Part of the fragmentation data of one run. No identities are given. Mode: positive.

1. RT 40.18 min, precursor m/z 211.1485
peak_list = [(193.070, 0.111), (169.086, 0.161), (140.052, 0.395), (138.130, 0.395), (137.052, 0.244), (131.888, 0.072), (127.081, 0.178), (125.064, 0.239), (116.087, 0.189), (115.052, 0.633), (114.954, 0.039), (114.090, 0.817), (114.026, 0.072), (113.038, 0.156), (103.049, 0.250), (102.092, 0.306), (99.062, 0.172), (98.055, 1.000), (95.068, 0.306), (86.096, 0.228)]

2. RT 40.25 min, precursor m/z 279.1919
peak_list = [(279.191, 1.000), (277.173, 0.072), (150.026, 0.012), (149.028, 0.046), (125.091, 0.015), (122.034, 0.011), (121.030, 0.108), (96.043, 0.029)]

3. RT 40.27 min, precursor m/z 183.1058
peak_list = [(137.089, 0.272), (136.946, 0.103), (127.115, 0.092), (123.106, 0.147), (122.065, 0.089), (121.057, 0.214), (119.081, 0.153), (117.070, 0.131), (115.038, 0.194), (114.067, 0.144), (113.055, 0.194), (112.106, 0.128), (111.042, 0.200), (110.101, 0.395), (110.026, 0.136), (109.100, 1.000), (108.074, 0.103), (107.046, 0.119), (105.064, 0.211), (104.054, 0.125), (103.942, 0.144), (103.053, 0.103), (101.054, 0.244), (99.065, 0.089), (97.048, 0.172), (94.056, 0.086), (91.048, 0.086), (89.032, 0.103)]

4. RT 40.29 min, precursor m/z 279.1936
peak_list = [(279.194, 1.000), (277.180, 0.065), (196.062, 0.012), (149.026, 0.035), (137.069, 0.013), (129.058, 0.019), (121.027, 0.100), (108.057, 0.012), (105.071, 0.018), (96.043, 0.034), (95.976, 0.008), (91.057, 0.014)]

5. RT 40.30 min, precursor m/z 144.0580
peak_list = [(126.027, 0.323), (113.024, 0.571), (112.014, 1.000), (98.004, 0.196)]

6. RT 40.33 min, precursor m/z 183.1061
peak_list = [(183.106, 0.368), (168.078, 0.236), (154.176, 0.198), (154.064, 0.260), (151.123, 0.135), (139.042, 0.122), (137.091, 0.518), (132.976, 0.170), (125.014, 0.163), (123.111, 0.128), (121.032, 0.156), (115.039, 0.184), (113.994, 0.115), (113.052, 0.302), (112.119, 0.212), (111.120, 0.104), (109.101, 1.000), (107.032, 0.198), (103.056, 0.295), (102.048, 0.108), (101.056, 0.139), (99.044, 0.149), (98.001, 0.128), (97.032, 0.441), (95.070, 0.274), (93.064, 0.153), (92.050, 0.170), (91.051, 0.847)]

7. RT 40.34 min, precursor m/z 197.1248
peak_list = [(170.111, 0.099), (169.119, 0.105), (168.083, 0.232), (151.038, 0.090), (139.075, 0.097), (133.093, 0.136), (127.038, 0.090), (126.034, 0.097), (125.104, 0.090), (123.108, 0.580), (121.060, 0.320), (117.065, 0.095), (116.055, 0.084), (115.039, 0.303), (113.056, 0.168), (111.052, 0.179), (110.038, 0.179), (109.073, 0.333), (108.057, 0.292), (107.048, 1.000), (105.067, 0.789), (103.053, 0.222), (99.042, 0.211), (98.057, 0.204), (97.025, 0.582), (95.076, 0.568), (94.039, 0.247), (91.050, 0.486)]

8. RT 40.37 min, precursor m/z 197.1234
peak_list = [(168.078, 0.149), (151.120, 0.077), (139.041, 0.200), (133.098, 0.177), (127.067, 0.113), (126.974, 0.077), (125.060, 0.159), (123.077, 0.296), (122.076, 0.150), (121.062, 0.190), (118.077, 0.197), (117.066, 0.124), (116.054, 0.085), (115.042, 0.153), (114.082, 0.107), (113.055, 0.286), (111.045, 0.212), (109.064, 0.372), (108.056, 0.098), (107.048, 0.728), (105.070, 0.641), (104.060, 0.155), (103.050, 0.274), (99.034, 0.192), (97.025, 1.000), (95.057, 0.144), (94.039, 0.144), (91.048, 0.531)]

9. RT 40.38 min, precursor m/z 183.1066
peak_list = [(183.104, 0.787), (168.070, 0.142), (167.060, 0.146), (165.090, 0.105), (153.049, 0.127), (150.063, 0.202), (146.055, 0.146), (141.051, 0.344), (137.096, 0.109), (122.069, 0.243), (117.072, 0.131), (116.056, 0.169), (115.040, 0.165), (114.072, 0.165), (113.056, 0.674), (110.101, 0.157), (109.102, 0.513), (109.012, 0.079), (107.048, 1.000), (105.071, 0.112), (104.060, 0.157), (103.054, 0.491), (99.037, 0.367), (97.984, 0.150), (97.028, 0.472), (95.087, 0.169), (95.006, 0.172), (91.049, 0.416)]

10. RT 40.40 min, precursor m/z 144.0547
peak_list = [(128.027, 0.271), (118.063, 0.292), (114.029, 0.167), (113.028, 1.000), (112.022, 0.486), (99.027, 0.354), (94.987, 0.271)]

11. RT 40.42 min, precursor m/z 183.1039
peak_list = [(183.105, 1.000), (168.078, 0.124), (156.111, 0.098), (155.116, 0.273), (139.042, 0.153), (137.115, 0.109), (137.053, 0.167), (127.080, 0.135), (122.058, 0.160), (119.081, 0.382), (113.058, 0.658), (111.042, 0.469), (110.103, 0.429), (110.038, 0.316), (109.103, 0.865), (108.053, 0.553), (107.050, 0.720), (105.042, 0.164), (104.063, 0.371), (103.044, 0.120), (101.053, 0.302), (99.963, 0.095), (99.042, 0.422), (97.025, 0.567), (95.045, 0.440), (93.036, 0.109), (92.060, 0.138), (91.051, 0.109)]

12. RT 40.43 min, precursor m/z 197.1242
peak_list = [(168.084, 0.245), (149.052, 0.091), (141.053, 0.155), (139.073, 0.093), (133.100, 0.197), (129.060, 0.177), (128.062, 0.093), (126.022, 0.091), (125.057, 0.258), (124.080, 0.115), (123.112, 0.447), (121.075, 0.155), (117.067, 0.243), (115.047, 0.423), (113.059, 0.153), (111.042, 0.489), (109.084, 0.117), (107.056, 0.704), (106.078, 0.191), (105.071, 1.000), (104.059, 0.155), (103.051, 0.318), (99.038, 0.310), (97.028, 0.356), (95.054, 0.272), (93.066, 0.237), (92.054, 0.107), (91.051, 0.555)]

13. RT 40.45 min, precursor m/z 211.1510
peak_list = [(211.152, 0.079), (192.063, 0.101), (169.091, 0.085), (155.090, 0.083), (141.958, 0.028), (140.963, 0.034), (140.051, 0.220), (138.071, 0.099), (137.095, 0.079), (133.096, 0.049), (132.035, 0.097), (125.056, 0.030), (122.947, 0.032), (121.114, 0.040), (117.070, 0.079), (116.046, 0.117), (115.052, 1.000), (114.092, 0.250), (111.082, 0.077), (111.017, 0.022), (107.085, 0.184), (106.034, 0.095), (105.071, 0.069), (98.980, 0.055), (98.056, 0.895), (95.070, 0.069), (94.069, 0.113), (91.050, 0.105)]

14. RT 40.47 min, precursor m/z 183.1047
peak_list = [(156.113, 0.140), (140.101, 0.123), (139.006, 0.168), (138.061, 0.137), (136.076, 0.168), (127.074, 0.179), (125.014, 0.172), (122.075, 0.130), (120.083, 0.144), (119.092, 0.175), (115.081, 0.119), (113.065, 0.340), (113.020, 0.333), (112.107, 0.175), (110.112, 0.239), (109.100, 1.000), (108.051, 0.225), (107.054, 0.446), (104.054, 0.161), (101.061, 0.193), (99.035, 0.189), (97.063, 0.161), (97.022, 0.386), (96.043, 0.189), (95.046, 0.575), (94.045, 0.312), (92.051, 0.270), (91.050, 0.158)]

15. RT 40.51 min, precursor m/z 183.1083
peak_list = [(183.104, 0.738), (169.078, 0.117), (167.062, 0.128), (155.100, 0.159), (154.089, 0.159), (140.034, 0.176), (137.088, 0.114), (125.065, 0.135), (119.053, 0.179), (115.042, 0.183), (114.091, 0.128), (113.055, 0.497), (111.036, 0.114), (110.101, 0.152), (110.005, 0.138), (109.097, 1.000), (107.057, 0.614), (105.069, 0.234), (103.052, 0.266), (101.053, 0.155), (100.039, 0.121), (99.052, 0.114), (98.026, 0.114), (97.026, 0.259), (96.052, 0.145), (95.066, 0.138), (91.050, 0.590), (89.035, 0.110)]

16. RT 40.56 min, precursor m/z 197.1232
peak_list = [(197.120, 1.000), (168.107, 0.090), (167.070, 0.107), (153.051, 0.082), (139.037, 0.127), (137.076, 0.124), (135.120, 0.101), (135.046, 0.183), (133.093, 0.091), (125.060, 0.074), (123.101, 0.146), (123.029, 0.107), (121.058, 0.300), (119.081, 0.099), (115.037, 0.142), (111.049, 0.279), (109.061, 0.279), (108.058, 0.087), (107.051, 0.910), (105.074, 0.437), (104.059, 0.076), (103.052, 0.252), (100.075, 0.116), (98.053, 0.229), (97.027, 0.299), (95.053, 0.159), (92.051, 0.121), (91.054, 0.410)]

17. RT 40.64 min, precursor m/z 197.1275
peak_list = [(168.074, 0.209), (167.071, 0.140), (154.066, 0.148), (139.044, 0.120), (133.097, 0.126), (124.117, 0.146), (123.107, 0.431), (121.078, 0.114), (121.029, 0.154), (117.075, 0.289), (116.057, 0.177), (115.036, 0.317), (113.061, 0.352), (111.040, 0.191), (109.064, 0.636), (108.056, 0.285), (107.048, 1.000), (106.075, 0.175), (105.065, 0.537), (104.063, 0.120), (103.049, 0.380), (99.046, 0.587), (98.047, 0.132), (97.026, 0.774), (95.079, 0.266), (93.064, 0.177), (92.050, 0.136), (91.048, 0.307)]

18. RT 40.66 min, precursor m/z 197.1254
peak_list = [(168.080, 0.229), (154.058, 0.116), (141.143, 0.102), (140.041, 0.146), (136.088, 0.099), (127.042, 0.188), (125.031, 0.099), (124.108, 0.153), (123.108, 0.371), (121.028, 0.159), (117.070, 0.216), (115.043, 0.224), (113.024, 0.151), (111.051, 0.307), (109.065, 0.212), (108.050, 0.411), (107.053, 0.616), (106.068, 0.102), (105.070, 1.000), (104.059, 0.106), (103.052, 0.369), (99.049, 0.144), (98.054, 0.305), (97.025, 0.835), (95.073, 0.320), (94.049, 0.093), (92.046, 0.104), (91.048, 0.332)]

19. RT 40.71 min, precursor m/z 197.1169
peak_list = [(168.071, 0.241), (167.079, 0.201), (155.091, 0.083), (152.126, 0.106), (151.063, 0.099), (141.095, 0.089), (136.111, 0.089), (131.083, 0.104), (125.058, 0.127), (123.103, 0.312), (121.067, 0.259), (117.062, 0.095), (115.054, 0.311), (114.092, 0.085), (113.052, 0.217), (111.043, 0.344), (109.064, 0.283), (108.055, 0.272), (107.051, 1.000), (105.068, 0.571), (104.058, 0.139), (103.053, 0.373), (102.044, 0.170), (99.040, 0.146), (97.025, 0.576), (95.080, 0.283), (92.057, 0.095), (91.052, 0.340)]

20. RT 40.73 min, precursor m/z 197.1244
peak_list = [(197.120, 0.523), (168.080, 0.201), (167.072, 0.083), (153.052, 0.068), (133.088, 0.089), (129.098, 0.080), (127.069, 0.154), (125.041, 0.075), (124.111, 0.089), (123.116, 0.241), (122.078, 0.089), (121.072, 0.152), (119.084, 0.157), (117.065, 0.197), (115.043, 0.352), (113.055, 0.260), (111.040, 0.201), (110.034, 0.073), (109.067, 0.488), (108.052, 0.300), (107.062, 0.470), (105.069, 0.463), (103.052, 0.336), (98.047, 0.075), (97.026, 1.000), (95.052, 0.243), (93.065, 0.070), (91.045, 0.077)]

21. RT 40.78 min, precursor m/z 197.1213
peak_list = [(197.124, 0.836), (168.077, 0.413), (167.063, 0.175), (151.099, 0.141), (139.038, 0.123), (127.069, 0.188), (123.108, 0.399), (121.049, 0.144), (118.079, 0.112), (117.066, 0.247), (115.041, 0.352), (113.058, 0.529), (111.067, 0.144), (110.048, 0.200), (109.095, 0.289), (108.050, 0.184), (107.056, 0.536), (106.074, 0.135), (105.071, 0.792), (104.059, 0.177), (103.053, 0.204), (100.069, 0.119), (99.041, 0.289), (98.056, 0.267), (97.027, 1.000), (95.079, 0.471), (92.049, 0.119), (91.052, 0.525)]

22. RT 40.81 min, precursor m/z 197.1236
peak_list = [(168.073, 0.288), (151.144, 0.076), (151.095, 0.087), (139.080, 0.115), (127.061, 0.129), (124.078, 0.084), (123.106, 0.340), (122.093, 0.085), (121.052, 0.197), (119.082, 0.119), (117.076, 0.078), (115.041, 0.287), (113.058, 0.360), (111.046, 0.136), (110.101, 0.082), (109.063, 0.126), (107.051, 1.000), (106.077, 0.133), (105.070, 0.828), (104.058, 0.309), (103.054, 0.211), (99.070, 0.198), (98.054, 0.186), (97.026, 0.947), (95.081, 0.169), (93.065, 0.115), (91.050, 0.270), (85.061, 0.071)]

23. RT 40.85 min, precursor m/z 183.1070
peak_list = [(168.069, 0.143), (154.066, 0.162), (137.089, 0.243), (136.089, 0.114), (135.044, 0.151), (125.023, 0.176), (123.070, 0.180), (122.110, 0.107), (121.059, 0.397), (119.078, 0.224), (115.070, 0.198), (114.052, 0.184), (113.059, 0.434), (112.139, 0.184), (111.057, 0.209), (110.099, 0.143), (110.040, 0.287), (109.101, 1.000), (108.085, 0.121), (107.060, 0.224), (105.069, 0.305), (99.932, 0.110), (99.038, 0.209), (97.965, 0.107), (97.027, 0.526), (95.083, 0.195), (95.011, 0.173), (91.054, 0.533)]

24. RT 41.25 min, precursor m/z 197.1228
peak_list = [(168.074, 0.349), (167.135, 0.120), (153.102, 0.108), (135.081, 0.290), (133.951, 0.099), (133.098, 0.328), (127.023, 0.110), (125.045, 0.112), (124.114, 0.129), (123.109, 0.228), (121.064, 0.383), (120.083, 0.114), (117.062, 0.218), (115.041, 0.241), (113.061, 0.349), (109.069, 0.250), (108.049, 0.190), (107.049, 1.000), (105.069, 0.852), (103.053, 0.317), (100.075, 0.097), (99.040, 0.319), (98.064, 0.108), (97.025, 0.698), (96.086, 0.116), (95.053, 0.190), (94.036, 0.152), (91.051, 0.419)]

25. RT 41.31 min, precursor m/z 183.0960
peak_list = [(168.091, 0.147), (167.076, 0.150), (166.014, 0.041), (138.096, 0.117), (137.095, 0.132), (136.017, 0.105), (125.054, 0.297), (120.048, 0.143), (117.971, 0.098), (117.071, 0.180), (115.045, 0.203), (114.107, 0.041), (113.058, 0.496), (112.053, 0.169), (111.053, 0.564), (109.099, 1.000), (108.043, 0.233), (107.053, 0.414), (105.065, 0.414), (104.059, 0.192), (103.050, 0.414), (99.039, 0.034), (97.032, 0.237), (96.931, 0.188), (96.048, 0.045), (95.046, 0.507), (93.064, 0.222), (91.048, 0.737)]

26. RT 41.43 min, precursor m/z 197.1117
peak_list = [(169.077, 0.086), (167.068, 0.168), (165.052, 0.105), (154.061, 0.191), (151.072, 0.097), (141.048, 0.153), (136.097, 0.113), (135.112, 0.206), (124.111, 0.084), (123.075, 0.265), (122.065, 0.116), (121.067, 0.143), (115.031, 0.099), (113.019, 0.116), (111.040, 0.260), (110.001, 0.084), (109.068, 0.177), (107.062, 0.353), (105.073, 0.697), (104.056, 0.260), (103.056, 0.372), (101.052, 0.099), (99.052, 0.330), (98.041, 0.109), (97.026, 1.000), (95.067, 0.250), (92.045, 0.118), (91.047, 0.401)]

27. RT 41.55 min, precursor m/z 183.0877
peak_list = [(168.083, 0.095), (155.063, 0.159), (154.062, 0.243), (140.039, 0.243), (139.076, 0.175), (138.154, 0.164), (137.099, 0.233), (134.055, 0.090), (127.031, 0.217), (123.054, 0.222), (122.134, 0.079), (122.064, 0.228), (121.121, 0.201), (115.961, 0.175), (113.052, 0.783), (112.047, 0.428), (111.041, 0.920), (110.104, 0.212), (109.099, 1.000), (107.082, 0.196), (107.041, 0.217), (105.068, 0.328), (103.053, 0.323), (97.026, 0.920), (95.048, 0.217), (94.041, 0.127), (91.051, 0.243), (78.038, 0.212)]

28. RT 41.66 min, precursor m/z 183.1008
peak_list = [(183.100, 0.786), (168.074, 0.262), (167.073, 0.455), (140.075, 0.276), (137.096, 0.338), (131.967, 0.248), (125.871, 0.166), (123.076, 0.207), (122.071, 0.200), (120.997, 0.117), (113.963, 0.331), (113.060, 0.938), (111.053, 0.124), (110.102, 0.965), (109.894, 0.124), (109.084, 0.917), (107.049, 0.676), (105.077, 0.228), (103.055, 0.283), (102.044, 0.317), (99.079, 0.345), (99.005, 0.262), (97.021, 1.000), (96.042, 0.283), (95.047, 0.476), (94.075, 0.248), (93.070, 0.255), (91.044, 0.400)]

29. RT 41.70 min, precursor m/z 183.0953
peak_list = [(183.095, 0.507), (168.073, 0.403), (155.103, 0.154), (154.050, 0.214), (150.068, 0.204), (137.095, 0.174), (135.085, 0.234), (125.052, 0.308), (122.068, 0.194), (119.085, 0.234), (115.050, 0.209), (113.058, 0.667), (112.123, 0.209), (111.042, 0.418), (110.029, 0.174), (109.105, 1.000), (108.045, 0.164), (107.053, 0.667), (103.046, 0.249), (102.044, 0.209), (98.931, 0.159), (98.094, 0.194), (97.083, 0.204), (97.028, 0.189), (95.078, 0.542), (94.071, 0.204), (92.052, 0.254), (91.051, 0.483)]

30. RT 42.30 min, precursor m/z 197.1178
peak_list = [(168.098, 0.169), (154.067, 0.176), (151.114, 0.173), (141.061, 0.320), (133.091, 0.275), (127.084, 0.165), (125.026, 0.236), (124.109, 0.218), (124.044, 0.289), (123.120, 0.430), (118.070, 0.253), (117.062, 0.236), (115.045, 0.564), (113.062, 0.176), (111.040, 0.535), (109.060, 0.824), (108.074, 0.261), (107.057, 0.835), (106.071, 0.313), (105.069, 1.000), (103.051, 0.507), (99.038, 0.261), (98.045, 0.595), (97.024, 0.788), (95.050, 0.532), (94.039, 0.165), (93.066, 0.239), (91.050, 0.331)]

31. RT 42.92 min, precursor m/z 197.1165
peak_list = [(197.113, 0.514), (168.076, 0.291), (167.072, 0.160), (152.034, 0.106), (146.069, 0.096), (144.950, 0.190), (139.036, 0.106), (127.010, 0.101), (125.073, 0.104), (123.105, 0.116), (122.082, 0.096), (121.066, 0.413), (120.040, 0.096), (115.040, 0.251), (111.006, 0.190), (109.067, 0.248), (107.051, 0.666), (106.985, 0.096), (105.075, 0.276), (101.085, 0.096), (99.052, 0.109), (98.066, 0.119), (97.026, 0.418), (96.053, 0.228), (95.081, 0.218), (94.037, 0.101), (93.067, 0.205), (91.050, 1.000)]

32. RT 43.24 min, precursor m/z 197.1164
peak_list = [(197.114, 0.876), (167.066, 0.261), (141.061, 0.170), (137.066, 0.194), (133.093, 0.399), (128.059, 0.173), (127.072, 0.329), (125.042, 0.261), (123.111, 0.272), (115.043, 0.212), (113.057, 0.166), (111.055, 0.403), (110.068, 0.332), (109.094, 0.382), (107.056, 1.000), (106.072, 0.336), (105.066, 0.785), (104.058, 0.258), (103.052, 0.378), (99.053, 0.198), (98.054, 0.534), (97.027, 0.470), (96.090, 0.163), (95.078, 0.565), (94.028, 0.177), (93.060, 0.350), (92.060, 0.265), (91.055, 0.406)]

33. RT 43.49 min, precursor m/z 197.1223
peak_list = [(154.076, 0.145), (151.076, 0.138), (141.052, 0.148), (139.045, 0.160), (136.051, 0.129), (134.108, 0.172), (125.057, 0.141), (124.108, 0.191), (123.118, 0.295), (121.049, 0.160), (116.066, 0.145), (115.037, 0.126), (113.055, 0.418), (111.042, 0.397), (109.070, 0.563), (108.086, 0.261), (107.051, 1.000), (105.071, 0.834), (103.055, 0.360), (99.049, 0.268), (98.057, 0.326), (97.086, 0.154), (97.025, 0.892), (95.082, 0.440), (94.038, 0.465), (93.061, 0.219), (91.047, 0.252), (89.929, 0.148)]

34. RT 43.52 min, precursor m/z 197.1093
peak_list = [(155.075, 0.137), (154.067, 0.141), (153.045, 0.100), (149.091, 0.109), (137.071, 0.166), (136.117, 0.102), (127.953, 0.105), (124.103, 0.173), (123.109, 0.125), (123.044, 0.134), (121.096, 0.180), (115.041, 0.098), (111.073, 0.116), (110.036, 0.137), (109.065, 0.248), (107.052, 0.533), (106.068, 0.155), (105.068, 0.481), (104.052, 0.180), (103.059, 0.253), (100.066, 0.237), (99.047, 0.244), (98.056, 0.212), (97.026, 1.000), (95.074, 0.185), (94.031, 0.125), (93.065, 0.282), (91.049, 0.692)]

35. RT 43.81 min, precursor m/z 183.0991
peak_list = [(148.101, 0.172), (142.022, 0.131), (125.089, 0.187), (123.071, 0.177), (122.081, 0.162), (119.077, 0.227), (116.061, 0.035), (115.056, 0.232), (114.061, 0.227), (113.056, 0.530), (112.999, 0.025), (112.037, 0.167), (111.072, 0.288), (110.100, 0.596), (109.103, 0.823), (108.968, 0.066), (108.121, 0.076), (107.044, 0.914), (105.077, 0.202), (101.018, 0.268), (100.073, 0.207), (99.047, 0.227), (97.028, 1.000), (95.080, 0.480), (91.054, 0.207)]

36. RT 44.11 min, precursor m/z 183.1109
peak_list = [(153.077, 0.071), (138.132, 0.093), (135.033, 0.040), (131.967, 0.049), (125.014, 0.106), (122.095, 0.199), (121.082, 0.142), (119.080, 0.128), (116.063, 0.164), (113.063, 1.000), (111.041, 0.332), (110.107, 0.133), (110.040, 0.186), (109.100, 0.668), (109.004, 0.058), (107.049, 0.279), (105.028, 0.137), (104.063, 0.186), (103.068, 0.133), (102.039, 0.420), (99.037, 0.177), (98.969, 0.186), (97.977, 0.128), (97.026, 0.465), (95.045, 0.128), (91.032, 0.062)]

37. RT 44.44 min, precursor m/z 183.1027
peak_list = [(167.073, 0.101), (156.876, 0.091), (138.126, 0.245), (137.095, 0.159), (125.054, 0.144), (123.008, 0.245), (121.097, 0.096), (120.084, 0.168), (119.090, 0.447), (116.971, 0.154), (115.049, 0.433), (113.956, 0.298), (113.147, 0.067), (113.058, 0.332), (111.039, 0.231), (109.096, 1.000), (107.888, 0.062), (107.070, 0.202), (101.067, 0.154), (99.036, 0.284), (97.032, 0.375), (95.096, 0.139), (93.040, 0.188), (91.056, 0.361), (77.910, 0.062), (70.093, 0.096)]

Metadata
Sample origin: Streptomyces
MS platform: micrOTOF-Q II
Preparation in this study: Cultures in A1 liquid medium extracted with ethyl acetate; reverse phase C18 LC-MS on micrOTOF-Q II, electrospray positive mode.
Run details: setting: deep sea; extract: ethyl acetate; medium: A1 liquid medium; material: bacterial culture extract; method: C18 reverse phase, ESI positive, micrOTOF-Q II; insecticidal activity class: C
Study: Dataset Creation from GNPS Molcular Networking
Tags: Marine, Bacteria
MassIVE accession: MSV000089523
